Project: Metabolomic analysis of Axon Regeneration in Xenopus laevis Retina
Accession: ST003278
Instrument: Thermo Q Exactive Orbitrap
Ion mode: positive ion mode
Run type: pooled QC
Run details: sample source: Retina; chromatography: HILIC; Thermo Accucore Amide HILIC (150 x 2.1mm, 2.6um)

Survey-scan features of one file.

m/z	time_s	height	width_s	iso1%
587.2736	33	1.6e5	3	36
493.3123	33	1.6e5	5	25
342.3359	33	1.6e5	3	22
331.2083	33	1.6e5	4	15
553.3126	33	1.6e5	3	31
409.1826	33	1.6e5	3	19
321.1303	33	1.6e5	3	18
597.3385	33	1.6e5	4	31
296.2941	33	1.6e5	3	20
270.2786	33	1.6e5	3	-
153.1384	33	1.5e5	3	-
215.1250	33	1.5e5	4	-
130.1589	33	1.5e5	5	-
132.0031	33	1.5e5	4	-
182.1899	33	1.5e5	8	14
195.1224	33	1.4e5	4	-
146.9801	33	1.4e5	3	-
312.2890	33	1.4e5	3	-
641.3649	33	1.4e5	3	35
242.2837	33	1.4e5	4	17
478.2917	33	1.3e5	6	21
453.2086	33	1.3e5	3	15
212.1488	33	1.3e5	4	-
314.3045	33	1.3e5	4	24
437.2345	33	1.3e5	5	16
208.1176	33	1.3e5	4	-
277.1044	33	1.2e5	3	-
368.4242	33	1.2e5	4	21
308.2422	33	1.2e5	6	20
366.2912	33	1.2e5	4	20
708.4873	33	1.2e5	6	38
150.1276	33	1.1e5	3	-
520.3313	33	1.1e5	6	24
233.0782	33	1.1e5	4	-
127.1229	33	1.1e5	3	-
449.2863	33	1.1e5	4	23
371.0914	33	1.1e5	4	29
348.3253	33	1.1e5	3	29
527.2733	33	1.1e5	5	36
675.3257	33	1.0e5	4	36
509.2865	33	1.0e5	3	33
313.3204	33	1.0e5	4	14
543.2476	33	9.9e4	3	29
537.3384	33	9.8e4	6	40
255.1561	33	9.7e4	4	-
158.1538	33	9.7e4	3	-
129.1386	33	9.6e4	3	-
472.3620	33	9.6e4	5	32
483.2473	33	9.4e4	4	35
506.3231	33	9.3e4	5	39
516.3883	33	9.1e4	5	27
338.2600	33	9.1e4	4	20
685.3908	33	9.0e4	4	35
146.0186	33	8.9e4	4	-
336.2735	33	8.8e4	4	-
122.0965	33	8.8e4	3	-
188.1642	33	8.6e4	3	-
719.3517	33	8.6e4	4	38
497.2346	33	8.5e4	3	-
340.3204	33	8.5e4	3	-
285.3274	33	8.4e4	4	20
368.3515	33	8.4e4	3	-
330.3148	33	8.4e4	3	-
251.1848	33	8.3e4	4	-
571.2993	33	8.2e4	5	26
302.2837	33	8.2e4	3	-
270.3148	33	8.1e4	4	-
114.1278	33	8.1e4	5	-
239.1483	33	7.9e4	4	-
374.3409	33	7.9e4	4	-
173.0782	33	7.8e4	4	-
296.2425	33	7.5e4	4	-
285.2895	33	7.2e4	4	-
414.3357	33	7.0e4	3	-
105.0425	34	9.2e5	5	4
87.1002	34	7.6e5	4	-
83.0609	34	6.7e5	4	6
95.0608	34	3.8e5	5	-
102.1280	34	3.7e5	4	6
103.0950	34	3.6e5	4	-
69.0454	34	2.6e5	4	-
488.3566	34	2.4e5	9	37
654.3958	34	2.3e5	14	41
522.3177	34	2.2e5	6	37
81.0453	34	1.9e5	4	-
79.9902	34	1.8e5	4	-
698.4220	34	1.7e5	10	41
123.0791	34	1.7e5	4	-
111.0918	34	1.6e5	4	-
100.1124	34	1.5e5	4	-
94.0655	34	1.3e5	6	-
105.1043	34	1.2e5	4	-
372.2582	34	1.1e5	5	23
106.0653	34	1.1e5	4	-
89.1159	34	1.0e5	6	-
742.4482	34	9.8e4	6	39
101.1077	34	9.2e4	5	-
108.0810	34	9.1e4	3	-
102.0553	34	7.6e4	6	-
90.9771	34	7.2e4	3	-
88.1124	39	3.6e5	4	-
83.0608	39	3.6e5	6	-
393.2845	40	4.1e5	3	20
421.3158	40	2.1e5	3	-
399.2492	40	1.2e5	3	-
452.3202	40	9.5e4	4	-
279.0927	45	7.3e5	4	19
146.1173	45	6.8e5	4	8
113.1074	45	4.2e5	4	-
217.1043	45	1.9e5	4	-
261.1302	45	1.5e5	4	-
273.1665	45	1.3e5	4	-
118.1227	45	1.2e5	4	-
118.0863	45	1.1e5	4	-
473.2631	45	1.1e5	15	-
155.1442	45	1.0e5	4	-
132.1018	45	1.0e5	4	-
119.1179	45	7.1e4	4	-
205.0788	46	8.1e5	5	-
503.3536	46	1.3e5	4	-
83.0608	51	8.3e5	4	-
105.1105	51	7.0e5	4	-
88.1125	51	6.9e5	4	-
146.1172	51	6.7e5	7	7
79.9902	51	3.8e5	5	-
300.3252	51	2.6e5	7	-
87.1002	51	2.6e5	4	-
95.0607	51	2.2e5	4	-
282.3148	51	2.1e5	6	-
203.1750	51	1.4e5	6	-
81.0452	51	1.1e5	5	-
144.9819	51	1.0e5	7	-
103.0950	51	1.0e5	4	-
132.1017	51	9.7e4	7	-
118.1227	51	9.6e4	6	-
123.0791	51	9.5e4	4	-
277.1132	51	9.2e4	8	-
597.3383	51	8.9e4	6	-
409.1823	51	7.8e4	6	-
365.1562	51	7.5e4	8	-
553.3121	51	7.0e4	6	32
434.3112	52	1.2e5	7	24
493.3120	52	8.0e4	8	-
393.2847	53	3.2e5	8	21
460.2680	53	2.9e5	6	29
432.2369	53	2.8e5	6	31
421.3160	53	2.8e5	8	22
263.0881	53	2.2e5	8	21
299.1204	53	2.1e5	7	-
483.1640	53	1.9e5	8	-
526.4298	53	1.7e5	6	26
482.4036	53	1.6e5	7	30
453.1661	53	1.6e5	7	-
443.3330	53	1.5e5	6	19
459.3277	53	1.5e5	6	23
179.0634	53	1.5e5	5	-
454.3723	53	1.4e5	7	28
219.0945	53	1.4e5	7	-
438.3775	53	1.3e5	8	-
398.2403	53	1.2e5	7	-
512.4142	53	1.2e5	6	32
415.3017	53	1.1e5	7	-
468.3881	53	1.1e5	7	29
437.1922	53	1.1e5	6	-
473.3434	53	1.1e5	7	30
479.3579	53	9.5e4	6	31
429.3174	53	9.3e4	6	-
440.3568	53	9.0e4	7	24
424.3619	53	7.9e4	8	-
119.1179	53	7.3e4	7	-
413.2844	55	9.5e4	4	-
457.3104	55	7.1e4	6	-
133.0758	58	4.9e5	13	-
132.1019	61	7.6e5	4	-
173.1072	61	5.8e5	4	-
116.1072	61	4.9e5	4	-
228.2684	61	4.7e5	4	-
146.9802	61	4.6e5	5	-
220.0901	61	3.9e5	4	-
160.1331	61	3.8e5	4	-
164.0400	61	3.0e5	5	-
127.1230	61	2.1e5	4	-
188.1643	61	2.0e5	6	-
90.9772	61	1.9e5	6	-
140.0681	61	1.6e5	8	-
122.0966	61	1.4e5	5	-
202.1799	61	1.3e5	4	-
158.1538	61	1.2e5	4	-
376.2586	61	1.2e5	6	-
415.2107	61	1.1e5	6	-
182.1902	61	1.1e5	5	-
258.2787	61	1.0e5	5	-
353.1447	62	9.3e5	5	23
305.1566	62	9.2e5	4	-
233.2009	62	8.9e5	4	14
360.3618	62	8.7e5	4	23
118.1228	62	7.3e5	4	-
203.1752	62	6.9e5	4	-
318.2917	62	6.5e5	4	18
398.2407	62	6.4e5	4	30
155.1443	62	6.1e5	4	-
299.1208	62	5.7e5	4	18
443.3334	62	5.7e5	5	19
119.1181	62	5.3e5	4	-
349.1826	62	5.3e5	4	15
134.0793	62	5.2e5	4	-
219.0948	62	5.2e5	4	-
277.1137	62	5.2e5	4	19
415.3021	62	5.0e5	5	16
487.3595	62	4.9e5	5	-
421.3164	62	4.8e5	5	22
118.0864	62	4.8e5	4	-
365.1567	62	4.7e5	4	-
346.3098	62	4.5e5	5	26
125.1074	62	4.5e5	4	-
141.1385	62	4.1e5	4	-
553.3125	62	4.1e5	5	-
429.3179	62	4.0e5	5	31
321.1305	62	4.0e5	4	-
393.2086	62	3.9e5	5	16
342.3361	62	3.9e5	4	-
273.1668	62	3.8e5	4	-
587.2736	62	3.8e5	4	31
289.1616	62	3.7e5	4	-
139.1229	62	3.7e5	4	-
493.3126	62	3.6e5	5	31
631.2999	62	3.6e5	4	34
445.3125	62	3.2e5	5	19
468.3886	62	3.1e5	5	44
326.3776	62	3.1e5	4	-
453.2088	62	3.1e5	4	-
270.2788	62	3.1e5	4	-
318.2786	62	3.0e5	5	-
414.2145	62	3.0e5	4	-
399.3074	62	3.0e5	4	-
296.2943	62	2.9e5	4	-
675.3260	62	2.9e5	5	34
371.2761	62	2.7e5	6	-
591.3859	62	2.7e5	4	38
132.0032	62	2.6e5	4	-
242.2838	62	2.6e5	4	-
449.2865	62	2.6e5	4	-
314.3048	62	2.6e5	4	-
563.3546	62	2.6e5	5	-
505.3127	62	2.5e5	4	-
519.3284	62	2.5e5	5	-
437.2346	62	2.5e5	5	-
719.3522	62	2.5e5	5	-
312.2891	62	2.4e5	4	-
527.2736	62	2.4e5	5	38
581.3648	62	2.4e5	5	32
399.2499	62	2.4e5	5	-
533.3441	62	2.3e5	5	-
543.2476	62	2.3e5	5	-
497.2349	62	2.2e5	5	-
301.0748	62	2.2e5	5	-
509.2859	62	2.2e5	6	31
153.1385	62	2.1e5	4	-
577.3702	62	2.1e5	5	-
371.0916	62	2.1e5	5	-
348.3254	62	2.1e5	5	-
121.9745	62	2.0e5	6	-
327.0726	62	2.0e5	5	-
414.3359	62	1.9e5	5	-
475.3024	62	1.9e5	4	-
457.2762	62	1.9e5	5	-
489.3180	62	1.9e5	5	-
268.2113	62	1.8e5	5	-
549.3389	62	1.8e5	5	-
625.3908	62	1.7e5	5	-
635.4119	62	1.7e5	5	-
385.2917	62	1.7e5	4	-
368.3516	62	1.7e5	4	-
111.0919	62	1.7e5	5	-
193.1812	62	1.6e5	8	-
150.1276	62	1.6e5	6	-
305.1356	62	1.6e5	5	-
461.2866	62	1.6e5	4	-
313.3207	62	1.6e5	5	-
340.3205	62	1.6e5	6	-
331.2084	62	1.5e5	5	-
729.4174	62	1.5e5	7	-
129.1387	62	1.5e5	7	-
302.2839	62	1.5e5	6	-
541.2610	62	1.5e5	6	-
208.1177	62	1.5e5	5	-
285.2896	62	1.4e5	5	-
174.1487	62	1.4e5	8	-
245.1103	62	1.4e5	4	-
251.1850	62	1.4e5	4	-
481.2607	62	1.4e5	6	-
330.3150	62	1.4e5	6	-
465.2454	62	1.4e5	7	-
380.3363	62	1.4e5	5	-
271.2741	62	1.3e5	6	-
561.3961	62	1.3e5	6	-
221.0741	62	1.3e5	4	-
100.1124	62	1.3e5	5	-
445.2918	62	1.3e5	8	-
357.2604	62	1.3e5	14	-
763.3785	62	1.3e5	6	-
499.2212	62	1.3e5	7	-
172.1694	62	1.3e5	5	-
91.0546	62	1.2e5	4	-
368.4245	62	1.2e5	4	-
366.2915	62	1.2e5	5	-
270.3150	62	1.2e5	4	-
405.2603	62	1.1e5	5	-
206.0786	62	1.1e5	5	-
591.4060	62	1.1e5	5	-
669.4168	62	1.1e5	5	-
352.3050	62	1.1e5	5	-
299.3056	62	1.1e5	5	-
867.5235	62	1.1e5	5	87
254.2839	62	1.0e5	6	-
231.1269	62	1.0e5	5	-
277.0825	62	1.0e5	5	-
374.3411	62	1.0e5	4	-
166.0862	62	9.8e4	5	-
114.1279	62	9.4e4	6	-
195.1490	62	9.3e4	5	-
206.0763	62	9.2e4	5	-
165.0479	62	9.1e4	5	-
605.4218	62	8.8e4	6	-
405.0526	62	7.8e4	5	-
525.2871	62	7.6e4	5	-
663.4639	62	7.3e4	6	-
453.1664	63	9.5e5	5	24
481.2399	63	6.7e5	4	26
460.2682	63	6.5e5	5	29
498.3987	63	6.4e5	14	19
483.1643	63	6.4e5	5	34
526.4301	63	5.8e5	5	28
437.1926	63	5.5e5	4	24
482.4040	63	5.4e5	5	31
409.1826	63	5.2e5	5	-
597.3388	63	5.1e5	5	30
459.3282	63	5.1e5	5	27
438.3779	63	4.7e5	5	21
570.4562	63	4.5e5	5	32
479.3580	63	4.4e5	4	-
473.3440	63	4.4e5	5	25
641.3649	63	4.3e5	5	33
401.2866	63	4.1e5	5	-
95.0607	63	3.9e5	4	-
454.3728	63	3.8e5	5	20
531.3856	63	3.8e5	5	-
484.3832	63	3.8e5	5	27
547.3597	63	3.7e5	5	-
532.3826	63	3.7e5	5	36
512.4146	63	3.6e5	5	37
528.4092	63	3.5e5	15	-
440.3571	63	3.4e5	5	-
503.3335	63	3.3e5	5	-
685.3911	63	3.2e5	5	-
556.4406	63	3.1e5	5	-
517.3701	63	3.1e5	5	26
410.3467	63	3.1e5	5	20
586.4509	63	3.1e5	15	32
614.4823	63	3.1e5	5	37
477.3427	63	3.0e5	5	-
537.3387	63	2.8e5	5	28
503.3543	63	2.8e5	5	24
489.3383	63	2.7e5	5	-
571.2997	63	2.7e5	5	-
342.1008	63	2.6e5	7	-
483.2473	63	2.6e5	5	-
488.3561	63	2.6e5	5	-
461.3472	63	2.4e5	5	-
424.3623	63	2.4e5	5	28
394.3519	63	2.4e5	5	20
600.4664	63	2.4e5	14	-
572.4354	63	2.3e5	5	36
396.3311	63	2.3e5	5	-
516.2943	63	2.3e5	5	-
547.3804	63	2.3e5	5	15
121.0162	63	2.3e5	6	-
337.1456	63	2.2e5	5	-
81.0453	63	2.2e5	5	-
575.4117	63	2.2e5	5	-
123.0791	63	2.1e5	4	-
658.5082	63	2.0e5	15	-
615.3259	63	2.0e5	5	-
459.3074	63	2.0e5	5	-
607.3807	63	1.9e5	5	56
434.3116	63	1.8e5	6	-
301.2155	63	1.8e5	5	-
473.2634	63	1.7e5	6	35
630.4770	63	1.7e5	15	38
533.3644	63	1.7e5	5	-
619.4377	63	1.7e5	5	-
366.3206	63	1.6e5	5	-
593.3648	63	1.6e5	7	-
431.2759	63	1.6e5	6	-
644.4927	63	1.5e5	15	-
452.3209	63	1.5e5	5	-
621.3964	63	1.5e5	5	-
547.2785	63	1.5e5	5	-
444.3303	63	1.5e5	5	-
417.2604	63	1.4e5	7	-
